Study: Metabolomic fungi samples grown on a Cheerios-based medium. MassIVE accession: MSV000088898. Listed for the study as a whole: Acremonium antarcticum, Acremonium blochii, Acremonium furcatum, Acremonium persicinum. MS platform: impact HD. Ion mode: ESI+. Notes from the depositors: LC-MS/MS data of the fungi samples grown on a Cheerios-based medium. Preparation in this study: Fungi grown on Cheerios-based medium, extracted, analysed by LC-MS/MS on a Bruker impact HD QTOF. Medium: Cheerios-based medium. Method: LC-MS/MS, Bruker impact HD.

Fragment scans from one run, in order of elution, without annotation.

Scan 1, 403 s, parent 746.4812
s >33%:
744.466 746.480
w <8%:
688.403 689.406 690.417

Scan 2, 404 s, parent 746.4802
s >33%:
744.465 746.480
w <8%:
688.402 689.407 690.418 691.423

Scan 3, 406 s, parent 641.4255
s >33%:
215.071 233.082 261.077 289.145 317.140 391.213
m 8-33%:
187.076 205.086 216.075 217.087 219.066 235.098 243.067 261.150 263.092 275.129 279.088 289.072 290.149 307.083 307.155 318.142 335.150 363.218 392.218
w <8%:
173.060 325.093 639.386

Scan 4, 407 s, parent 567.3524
s >33%:
187.076 215.072 233.083 289.145 317.140
m 8-33%:
159.081 173.060 175.077 191.073 205.086 216.075 235.098 243.066 248.129 261.077 261.150 266.141 275.129 290.148 335.151 363.216 391.210
w <8%:
123.043 217.085 279.090 289.072 307.152 318.142

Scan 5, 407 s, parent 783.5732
s >33%:
393.299 413.269
m 8-33%:
394.302 411.107 414.271
w <8%:
123.042 137.057 181.084 197.080 209.079 221.114 253.107 255.119 267.127 277.141 293.137 295.149 301.142 318.172 325.145 329.158 395.201 395.306 412.108 415.280 425.222 493.349 781.492

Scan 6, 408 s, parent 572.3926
s >33%:
572.393
m 8-33%:
202.123 248.130 266.140 400.247 460.268 512.372
w <8%:
123.043 137.058 174.130 175.113 203.124 220.134 230.119 249.133 267.142 288.120 317.174 318.176 329.159 348.141 349.147 401.249 402.254 461.273 462.275 513.375 514.377

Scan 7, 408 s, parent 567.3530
s >33%:
202.123 248.129 266.141
m 8-33%:
123.042 175.113 181.084 215.071 220.134 230.117 237.108 249.132 288.119 400.246 460.267 512.371
w <8%:
121.064 137.060 174.128 187.074 193.083 197.079 209.081 253.105 267.120 279.116 307.150 317.176 348.143

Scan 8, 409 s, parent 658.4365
s >33%:
658.428
m 8-33%:
123.043 137.058 195.101 197.077 209.080 274.144 279.157 292.155 307.080 329.161 486.282 546.303 598.405 599.416 607.346
w <8%:
181.085 223.092 228.140 237.110 253.108 255.119 256.135 267.121 311.145 341.159 385.185 548.321

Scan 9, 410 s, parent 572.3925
s >33%:
266.140 572.392
m 8-33%:
123.042 181.085 195.100 197.079 202.123 248.128 255.121 329.158 331.235 400.249 460.267 461.298 512.369
w <8%:
137.059 179.069 183.062 209.080 221.114 230.119 237.111 247.109 251.127 267.122 288.124 313.161 513.374

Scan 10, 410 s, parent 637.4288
s >33%:
637.430
w <8%:
123.042 137.056 181.086 193.083 197.081 209.081 235.132 237.112 255.125 283.112 289.142 293.136 293.177 295.151 297.073 307.155 313.170 323.148 329.160 335.188 337.171 341.156 535.358 581.364 583.324 634.394 635.420

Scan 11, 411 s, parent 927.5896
s >33%:
927.590
w <8%:
91.041 123.043 151.074 181.082 209.078 219.124 255.121 266.151 279.158 323.149 347.208 348.213 360.212 407.242 408.251 409.224 488.297 513.270 535.328 536.325 637.431 638.428 663.408 823.471 871.526 872.530 925.578

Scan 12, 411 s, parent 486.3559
s >33%:
123.043 137.058 181.085 195.101 197.080 209.080 223.095 295.155 486.355
m 8-33%:
121.064 123.080 139.040 164.083 183.061 207.104 210.081 237.109 253.101 253.139 255.122 269.137 277.145 281.132 283.116 321.127 325.164 374.230 377.187

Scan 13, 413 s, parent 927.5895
s >33%:
927.590
m 8-33%:
407.242 616.382
w <8%:
91.041 123.041 151.074 166.099 219.124 220.127 266.151 267.152 279.158 280.160 291.143 347.206 348.212 360.217 408.245 409.247 488.301 501.227 535.324 617.386 618.391 663.408 664.413 871.522 925.618

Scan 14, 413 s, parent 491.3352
s >33%:
491.335
m 8-33%:
123.043 123.081 195.101 379.208 488.371 488.421 489.324 489.367 489.415
w <8%:
122.101 137.059 163.075 193.083 197.078 209.079 235.098 237.112 251.126 267.080 267.119 277.142 283.117 293.139 307.152 321.207 431.347 489.226

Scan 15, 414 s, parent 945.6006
s >33%:
945.600
w <8%:
123.043 137.057 181.084 195.100 197.082 209.079 211.093 221.117 223.096 237.111 253.143 255.117 271.111 311.151 323.152 329.157 369.188 485.234 659.461 885.574 886.572 887.565 889.551 941.585 942.607 943.483 943.578

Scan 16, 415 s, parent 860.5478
s >33%:
860.548
m 8-33%:
858.532
w <8%:
804.487 805.489

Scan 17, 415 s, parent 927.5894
s >33%:
927.590
m 8-33%:
279.158 407.240 616.383 663.409
w <8%:
123.041 137.058 151.074 197.081 219.124 266.150 347.206 360.216 408.244 488.299 489.300 501.228 502.226 535.319 575.292 617.385 664.413 705.434 706.430 707.441 860.551 861.552 925.615

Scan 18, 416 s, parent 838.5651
s >33%:
356.149 384.145 402.156 448.162 458.217 514.281
m 8-33%:
310.145 328.156 338.139 357.152 374.160 385.148 403.159 420.167 430.150 440.207 449.163 459.222 476.228 504.224 515.284 532.291 578.297 634.360
w <8%:
412.214 421.168 505.228 588.355

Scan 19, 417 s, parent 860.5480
s >33%:
860.548
m 8-33%:
858.532
w <8%:
804.484 805.488

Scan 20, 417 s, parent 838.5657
s >33%:
356.150 384.146 402.156 448.162 458.218
m 8-33%:
328.156 338.140 374.161 385.148 403.159 412.212 420.166 421.168 430.150 430.223 440.207 449.164 459.223 476.227 504.224 514.280 515.284 532.291 588.354 634.359
w <8%:
310.146 357.155 505.227

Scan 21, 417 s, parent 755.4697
s >33%:
755.469
w <8%:
123.042 181.085 197.080 255.123 257.083 293.103 301.068 303.088 319.080 321.099 329.139 331.152 334.168 337.093 347.079 357.135 359.151 365.089 375.148 377.160 397.185 405.228 431.204 433.220 699.406 700.413 753.455

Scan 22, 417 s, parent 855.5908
s >33%:
402.156 802.473 804.485
m 8-33%:
356.153 374.162 384.142 420.167 430.149 440.207 448.162 458.217 459.222 474.140 504.223 514.282 531.259 532.291 578.292 588.353 634.357 730.412 803.475 805.487
w <8%:
338.138 403.159 457.189 476.229 635.364

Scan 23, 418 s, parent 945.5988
s >33%:
945.601
w <8%:
195.106 279.155 407.243 773.496 860.550 861.549 889.542 890.542 941.598 942.600 943.602

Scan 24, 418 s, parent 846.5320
s >33%:
407.239 844.571 846.535
m 8-33%:
123.043 197.080 209.078 237.112 255.120 266.150 267.147 279.155 295.153 535.321 536.324 843.579
w <8%:
137.057 165.053 223.095 269.140 311.145 385.178 387.199 397.186 408.246 411.107 443.210 591.387 625.383

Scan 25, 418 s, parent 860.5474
s >33%:
858.532 860.547
w <8%:
802.467 804.485 805.487

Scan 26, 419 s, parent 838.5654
s >33%:
338.139 384.145 384.218 402.155 412.212 430.224 440.207 458.220 486.285 514.279 588.352
m 8-33%:
123.042 181.085 310.146 328.158 356.150 357.152 403.161 413.216 420.165 441.210 448.162 459.220 487.292 515.284 532.287 560.359 836.526

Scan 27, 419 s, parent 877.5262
s >33%:
877.525
m 8-33%:
122.098 123.042 137.057 813.557 814.561 873.584 874.569 875.520
w <8%:
181.083 195.098 197.079 233.189 253.144 255.122 264.283 311.149 313.162 323.153 325.163 329.162 397.178 441.209 459.228 591.384 593.396 775.458 815.564

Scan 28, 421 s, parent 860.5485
s >33%:
860.548
m 8-33%:
858.535
w <8%:
123.042 279.157 407.240 415.178 416.176 471.238 472.241 527.301 528.305 563.231 619.288 730.411 731.418 800.526 804.485 805.491

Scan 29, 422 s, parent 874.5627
s >33%:
872.548 874.563
w <8%:
816.487 818.495

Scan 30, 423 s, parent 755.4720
s >33%:
755.470
w <8%:
123.042 137.058 181.084 209.078 229.087 255.121 257.083 258.086 275.090 303.087 303.161 331.155 332.157 349.166 359.151 377.159 377.233 387.213 405.228 406.230 433.224 479.302 507.297 625.329 699.406 700.411 753.453

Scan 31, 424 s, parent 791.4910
s >33%:
791.491
w <8%:
279.158 661.352 735.429 736.428

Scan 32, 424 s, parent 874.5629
s >33%:
872.548 874.562
w <8%:
813.556 816.484 818.500

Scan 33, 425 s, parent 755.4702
s >33%:
755.470
w <8%:
257.080 361.106 625.339 699.408 700.412 753.451

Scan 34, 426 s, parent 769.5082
s >33%:
315.088 333.098 351.108 379.104 389.160 445.223
m 8-33%:
181.051 269.082 287.093 289.107 305.103 316.092 317.101 334.102 335.111 343.155 361.093 361.165 371.149 380.107 390.163 407.171 417.228 435.166 446.226 463.234 519.296 767.470

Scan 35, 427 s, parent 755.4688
s >33%:
755.469
w <8%:
123.042 137.058 181.084 197.077 209.078 237.111 251.129 255.124 267.123 279.157 295.149 335.187 337.164 341.156 355.174 369.186 383.166 397.181 411.109 441.213 699.405 700.413 701.415 753.452

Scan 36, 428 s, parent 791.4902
s >33%:
791.491
w <8%:
661.355 679.367 735.428 736.429 788.522 789.526

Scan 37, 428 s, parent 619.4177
s >33%:
619.418
m 8-33%:
617.403
w <8%:
123.042 137.057 139.075 195.102 205.084 209.079 223.096 251.127 255.121 269.141 271.116 283.113 295.156 313.159 329.158 475.990 477.987 489.286 540.007 561.335 563.354 564.354 565.367 616.497 617.323 617.466

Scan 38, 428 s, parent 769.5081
s >33%:
269.082 343.155 417.227 445.223
m 8-33%:
241.087 270.085 287.092 315.086 315.160 333.097 344.158 361.165 371.150 389.161 389.233 418.232 446.224 491.301 519.295 520.301 767.469
w <8%:
213.092 227.070 287.165 325.146 372.153 492.305 766.514

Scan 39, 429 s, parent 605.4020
s >33%:
602.440 603.443 605.405
m 8-33%:
197.081 207.064 225.077 490.315 491.320 493.277 545.381
w <8%:
123.042 137.059 161.057 179.069 181.082 193.083 195.101 209.076 237.111 251.127 255.122 297.134 307.157 329.155 341.156 378.190 381.157 433.252

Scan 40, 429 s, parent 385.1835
s >33%:
121.062 123.043 183.064 255.122
m 8-33%:
137.057 138.063 155.068 164.080 179.067 179.104 181.086 195.098 197.081 223.094 225.073 253.111 295.158 385.186
w <8%:
97.067 99.044 121.101 123.082 125.023 165.051 219.100 256.126 383.207 383.261

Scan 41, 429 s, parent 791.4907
s >33%:
791.491
w <8%:
661.355 679.365 735.428 736.432 737.435

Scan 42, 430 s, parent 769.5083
s >33%:
269.082 343.155 417.228
m 8-33%:
241.087 270.085 287.092 315.086 315.161 344.158 361.165 371.150 389.164 389.233 418.231 445.223 491.302 519.296 766.513 767.469
w <8%:
213.090 227.071 259.097 271.092 325.146 333.099 446.226 492.306 520.295

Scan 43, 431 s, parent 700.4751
s >33%:
700.475
m 8-33%:
320.150 528.331 640.455
w <8%:
123.043 137.058 181.084 195.100 197.079 209.079 228.138 246.148 256.135 274.146 284.128 292.155 302.140 317.174 321.154 329.157 369.192 385.183 416.204 529.331 588.351 589.353 641.456 642.458

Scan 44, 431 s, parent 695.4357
s >33%:
256.134 274.145 320.151 528.330 640.454
m 8-33%:
123.042 137.058 163.073 181.086 183.065 193.085 209.084 223.094 237.109 246.149 253.102 255.121 267.126 269.081 292.150 302.139 321.159 351.177 381.191 416.202 588.352 693.399 693.478

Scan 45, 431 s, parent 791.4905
s >33%:
791.491
w <8%:
123.043 137.059 181.083 193.085 197.081 255.123 293.172 295.156 407.242 519.364 661.356 735.428 736.432 787.537 788.545 789.550

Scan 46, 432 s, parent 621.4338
s >33%:
621.434
m 8-33%:
619.419
w <8%:
123.042 137.058 163.076 181.050 181.084 195.100 209.080 211.095 221.115 235.061 251.125 295.155 313.158 323.147 337.165 337.278 338.276 341.161 477.992 540.003 563.353 565.369 566.377 600.510 618.514 619.519

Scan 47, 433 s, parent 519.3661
s >33%:
519.367
m 8-33%:
407.242 517.374
w <8%:
121.062 122.095 123.044 137.057 177.091 181.085 195.101 197.081 209.079 221.116 223.095 235.130 237.114 255.120 295.120 307.164 319.187 329.158 361.237 408.246 459.396 516.448 517.268 517.306 517.461

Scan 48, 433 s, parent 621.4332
s >33%:
621.434
m 8-33%:
619.421
w <8%:
123.042 137.058 153.054 163.073 183.065 197.080 209.078 237.112 279.120 290.930 295.154 307.154 313.161 329.159 335.218 351.176 367.179 455.989 477.994 491.302 540.005 558.020 563.363 565.369 566.374 618.523

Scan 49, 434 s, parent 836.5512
s >33%:
836.551
m 8-33%:
688.406 689.408 734.486
w <8%:
123.043 137.059 181.086 195.101 410.195 412.209 428.208 438.190 456.206 484.272 512.267 530.277 558.342 559.346 586.338 614.333 632.341 632.419 633.345 633.421 660.410 690.412 735.483 762.483

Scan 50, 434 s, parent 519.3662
s >33%:
517.379
m 8-33%:
123.043 181.088 195.101 197.080 255.122 517.459 519.365
w <8%:
137.057 179.068 179.109 183.063 205.085 219.102 235.097 235.138 237.109 251.125 279.121 293.139 295.152 309.173 319.225 407.238 459.424 461.357 516.446 517.295

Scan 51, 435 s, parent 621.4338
s >33%:
621.434
m 8-33%:
619.423
w <8%:
123.043 163.070 177.091 179.072 181.084 183.064 197.079 209.080 235.130 255.122 267.123 307.153 313.166 323.150 329.155 337.164 341.158 349.162 415.971 455.990 477.991 540.007 558.025 563.360 565.369 619.523
